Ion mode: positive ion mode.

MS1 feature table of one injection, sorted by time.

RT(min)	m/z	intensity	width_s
16.38	616.584	1.7e1	5
16.38	250.180	1.0e1	4
16.39	140.996	3.1e1	11
16.39	630.593	1.6e1	5
16.39	661.651	1.2e1	4
16.39	374.307	7.1e0	4
16.40	594.596	3.5e1	5
16.40	622.624	3.3e1	4
16.40	336.338	3.2e1	4
16.40	648.664	2.3e1	3
16.40	273.169	2.3e1	7
16.40	453.794	2.1e1	6
16.40	359.255	1.0e1	4
16.40	537.508	1.0e1	7
16.41	606.600	3.1e1	5
16.41	406.333	2.2e1	11
16.41	149.027	1.6e1	5
16.41	704.716	9.1e0	7
16.41	538.539	3.1e1	9
16.41	578.573	2.9e1	3
16.41	182.190	2.4e1	8
16.41	621.656	1.2e1	4
16.41	112.088	1.1e1	5
16.41	468.452	8.1e0	5
16.41	514.545	7.1e0	3
16.42	552.547	2.7e1	3
16.42	588.556	1.8e1	11
16.42	642.592	1.4e1	4
16.42	100.011	1.3e1	8
16.42	551.548	1.1e1	5
16.42	656.636	1.0e1	5
16.43	508.499	2.0e1	7
16.43	524.531	2.0e1	4
16.43	105.956	1.6e1	10
16.43	113.015	1.4e1	8
16.43	675.652	8.1e0	5
16.44	620.620	3.0e1	20
16.44	793.559	1.4e1	4
16.44	678.689	1.3e1	5
16.44	102.075	1.2e1	4
16.44	668.606	9.1e0	5
16.44	225.004	7.9e0	4
16.45	594.611	3.5e1	4
16.45	610.630	2.0e1	4
16.45	555.574	8.2e0	4
16.46	619.585	2.2e1	5
16.46	568.601	2.0e1	4
16.46	653.650	1.1e1	4
16.46	149.934	8.1e0	5
16.46	578.562	3.0e1	6
16.46	632.618	2.9e1	5
16.46	550.529	2.2e1	4
16.46	646.618	1.6e1	7
16.46	672.666	1.0e1	3
16.46	171.158	9.1e0	5
16.47	612.185	3.9e1	7
16.47	566.565	3.2e1	5
16.47	624.211	2.4e1	4
16.47	413.266	1.6e1	3
16.47	630.598	1.3e1	5
16.47	658.637	1.2e1	6
16.48	184.991	4.6e1	4
16.48	250.184	1.2e1	3
16.48	449.369	9.7e0	4
16.49	604.592	3.5e1	6
16.49	359.241	1.5e1	6
16.49	112.087	1.1e1	7
16.50	139.990	4.6e1	7
16.50	650.661	1.7e1	3
16.50	173.084	8.1e0	6
16.51	562.536	2.3e1	5
16.51	273.174	2.3e1	3
16.51	124.088	1.0e1	4
16.51	136.026	1.0e1	4
16.51	570.468	9.6e0	6
16.52	143.963	3.8e1	10
16.52	610.643	1.9e1	4
16.52	391.285	1.6e1	5
16.52	588.551	1.4e1	9
16.52	529.453	1.0e1	4
16.52	611.183	3.4e1	3
16.52	103.958	3.1e1	36
16.52	618.608	2.4e1	10
16.52	406.332	2.2e1	3
16.52	554.576	2.2e1	6
16.52	662.651	1.8e1	3
16.52	666.684	1.2e1	6
16.52	533.489	1.0e1	4
16.53	566.556	3.7e1	4
16.53	105.957	1.4e1	7
16.53	565.548	1.0e1	6
16.53	555.451	7.1e0	6
16.54	606.610	3.2e1	10
16.54	590.564	2.9e1	8
16.54	648.654	2.2e1	5
16.54	563.539	1.6e1	5
16.54	171.152	1.2e1	7
16.54	492.462	8.1e0	3
16.54	677.653	7.1e0	5
16.54	236.171	6.1e0	6
16.55	512.514	1.9e1	6
16.55	522.502	1.8e1	3
16.55	149.023	9.1e0	5
16.55	637.628	8.1e0	4
16.56	141.963	4.0e1	3
16.56	567.582	1.5e1	5
16.56	223.995	1.2e1	6
16.56	635.608	1.1e1	3
16.57	146.986	4.8e1	8
16.57	573.441	1.4e1	3
16.57	145.959	1.1e1	7
16.57	508.486	2.1e1	2
16.57	644.635	1.6e1	6
16.57	536.514	1.5e1	5
16.58	562.544	1.8e1	3
16.58	520.494	1.5e1	7
16.58	927.250	9.1e0	6
16.59	580.594	3.4e1	3
16.59	674.674	1.5e1	9
16.59	136.020	1.2e1	5
16.59	718.709	7.1e0	4
16.60	170.097	1.3e1	14
16.61	157.090	1.2e1	7
16.62	566.575	3.2e1	8
16.62	578.582	3.1e1	5
16.62	215.124	1.9e1	6
16.62	548.529	1.3e1	5
16.63	632.617	2.6e1	2
16.63	582.592	2.1e1	3
16.63	662.654	1.7e1	5
16.63	610.184	1.6e1	4
16.63	173.084	9.1e0	4
16.63	608.622	2.4e1	4
16.63	634.634	1.9e1	5
16.63	605.579	1.5e1	5
16.63	611.175	1.5e1	4
16.63	359.238	1.4e1	7
16.63	523.515	1.1e1	4
16.63	707.497	1.0e1	4
16.64	146.984	4.5e1	10
16.64	141.967	4.2e1	7
16.64	184.990	3.1e1	6
16.64	261.149	2.4e1	6
16.64	105.954	1.4e1	5
16.64	654.608	1.2e1	4
16.64	561.526	9.1e0	4
16.64	506.466	8.1e0	8
16.65	805.550	3.1e1	2
16.65	112.087	1.0e1	4
16.66	167.033	3.1e1	5
16.66	596.614	2.2e1	7
16.66	182.986	1.5e1	5
16.67	622.626	2.3e1	4
16.67	136.024	1.4e1	3
16.68	606.609	2.9e1	6
16.68	758.219	1.4e1	6
16.68	173.080	8.5e0	3
16.68	224.001	8.1e0	7
16.68	490.435	8.1e0	7
16.68	245.891	6.1e0	3
16.68	100.013	5.1e0	7
16.68	493.483	1.3e1	3
16.69	331.216	1.3e1	5
16.69	623.632	1.0e1	5
16.70	648.655	2.0e1	4
16.70	583.590	1.2e1	4
16.70	549.538	1.0e1	4
16.71	562.543	2.4e1	7
16.72	663.497	1.2e1	4
16.72	716.700	8.1e0	3
16.73	338.343	3.5e1	5
16.73	664.698	1.1e1	4
16.74	646.607	2.1e1	7
16.74	217.114	2.0e1	6
16.74	243.881	1.1e1	4
16.74	481.445	5.1e0	3
16.74	618.601	2.9e1	4
16.74	590.573	2.4e1	6
16.74	184.984	1.5e1	4
16.74	355.282	1.3e1	3
16.74	601.567	1.2e1	4
16.74	141.003	1.1e1	5
16.74	509.481	1.0e1	4
16.74	111.523	6.1e0	4
16.75	406.331	2.1e1	8
16.75	674.690	1.0e1	6
16.76	552.555	2.6e1	7
16.76	554.575	2.0e1	5
16.76	147.936	1.0e1	7
16.77	414.272	4.7e1	5
16.77	606.591	3.1e1	11
16.77	593.466	1.6e1	6
16.77	136.026	1.5e1	6
16.78	105.963	1.2e1	5
16.78	649.646	1.1e1	7
16.78	533.478	9.1e0	3
16.78	517.298	7.4e0	4
16.78	173.086	7.1e0	5
16.78	400.316	5.1e0	7
16.79	141.963	2.4e1	5
